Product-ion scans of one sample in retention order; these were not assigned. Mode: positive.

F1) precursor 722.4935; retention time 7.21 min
105.041 4
132.076 5
203.125 8
359.132 6
415.199 22
416.199 7
449.334 4
451.345 8
452.353 3
453.178 4
471.262 12
472.264 4
491.232 18
492.236 7
495.266 6
509.243 19
510.246 4
547.295 25
548.300 9
551.327 6
565.306 55
566.310 24
567.316 4
603.358 20
604.363 10
607.388 4
621.370 100
622.374 40
623.376 8
647.422 4
659.424 16
660.420 7
677.434 100
678.436 44
679.442 12
722.493 8

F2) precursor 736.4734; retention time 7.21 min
415.199 9
451.349 5
453.177 16
454.180 4
471.192 4
471.260 5
491.229 7
509.243 60
510.246 19
511.248 3
527.253 13
528.257 5
547.297 9
548.300 3
565.307 98
566.311 40
567.313 7
583.317 17
584.322 6
603.359 9
604.365 3
621.370 100
622.374 41
623.376 11
639.381 16
640.384 7
659.420 4
677.434 71
678.438 35
679.440 9
695.447 7
696.445 4
699.417 78
700.421 20
734.565 3

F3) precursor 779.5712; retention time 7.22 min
101.042 34
102.098 3
132.076 2
170.133 3
222.130 3
267.230 2
295.226 3
313.237 2
317.213 2
322.185 2
360.243 22
361.247 4
449.328 2
451.349 8
452.350 3
473.332 50
474.334 15
475.333 2
489.327 2
491.343 7
492.347 3
531.377 2
630.505 4
743.593 35
744.597 15
745.600 5
775.619 2
776.622 6
777.570 2
777.618 2
779.570 100

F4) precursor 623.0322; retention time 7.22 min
269.924 4
287.936 4
289.931 5
331.943 11
351.951 7
353.945 4
373.957 4
393.964 19
413.971 13
415.968 12
416.954 4
455.982 16
457.979 6
475.990 19
477.985 35
478.987 4
540.004 90
541.007 12
558.015 27
621.470 14
623.031 100

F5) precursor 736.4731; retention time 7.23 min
453.180 20
454.179 7
471.188 5
509.243 74
510.246 24
511.251 4
527.254 18
528.260 6
565.307 100
566.311 42
567.312 7
583.318 18
584.321 8
621.371 86
622.375 38
623.377 8
639.381 19
640.384 7
677.434 61
678.438 33
679.442 6
695.443 7
696.449 4
699.417 8
734.567 3

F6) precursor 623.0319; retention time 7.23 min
289.932 8
290.916 4
329.949 4
331.945 10
333.940 4
351.953 10
353.947 4
373.956 5
391.968 4
393.964 21
413.971 15
415.967 13
455.983 22
457.979 7
475.990 21
477.986 35
478.988 4
540.004 91
541.006 9
558.015 31
620.577 4
621.470 13
623.032 100

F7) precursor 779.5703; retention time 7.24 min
86.066 2
101.042 53
102.045 5
102.100 4
132.077 3
170.134 4
182.134 2
210.129 3
222.130 3
295.228 4
313.239 4
317.209 4
322.190 3
355.062 3
360.243 23
361.243 3
433.339 3
449.335 3
451.349 20
452.354 4
473.331 44
474.335 11
475.345 3
491.342 9
492.346 2
531.374 2
630.508 3
666.490 2
743.592 34
744.597 15
745.597 3
775.623 3
776.625 11
777.556 4
777.623 4
779.571 100

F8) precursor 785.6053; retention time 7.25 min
86.065 2
109.048 3
110.043 5
111.026 1
170.132 2
209.096 3
222.131 2
317.210 6
322.191 3
335.242 2
360.243 20
361.242 4
451.345 5
473.330 14
474.335 5
475.340 2
476.298 8
479.379 2
489.328 6
490.332 2
491.342 3
501.363 1
616.449 2
672.518 8
673.523 2
728.557 2
744.590 3
781.562 2
782.151 2
782.573 17
782.695 2
783.143 2
783.450 1
783.489 2
783.626 16
785.606 100

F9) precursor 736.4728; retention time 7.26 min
397.114 3
453.179 20
454.183 5
471.192 6
509.243 78
510.245 25
511.250 5
527.254 17
528.258 6
565.307 100
566.310 37
567.314 6
583.318 20
584.321 7
621.370 82
622.374 35
623.378 7
639.380 16
640.384 8
677.434 57
678.438 26
679.439 6
695.444 8
696.449 3

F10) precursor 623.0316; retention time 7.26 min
290.916 4
331.945 9
351.952 6
393.964 14
413.970 12
415.966 14
455.982 13
457.978 7
475.991 16
477.986 31
540.004 83
541.006 8
558.015 25
621.470 10
623.031 100

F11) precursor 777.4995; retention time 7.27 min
98.042 5
101.042 100
102.043 5
102.098 7
132.076 6
170.132 6
182.136 4
267.233 3
295.225 8
299.052 3
313.236 6
335.219 6
338.262 5
360.243 28
361.250 6
449.332 5
451.350 38
452.354 8
473.331 58
474.335 12
479.383 4
491.343 13
492.348 5
630.510 5
666.486 4
667.499 3
743.595 35
744.600 16
773.607 4
774.599 12
774.722 9
775.620 43
775.715 7

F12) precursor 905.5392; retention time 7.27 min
210.132 10
224.148 4
262.127 3
451.345 5
567.214 52
568.216 18
569.215 15
570.218 6
602.380 4
626.230 32
627.236 100
628.240 42
629.234 39
630.238 10
902.653 13
903.664 8
905.537 75

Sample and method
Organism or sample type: Moorena bouillonii
Acquired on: impact HD
Extract: dichloromethane-methanol (2:1)
Setting: Paracel Islands
Shrimp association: shrimp
Material: cyanobacterial biomass
Latitude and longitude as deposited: 16.85 N, 112.35 E
Project: Moorena bouillonii extracts
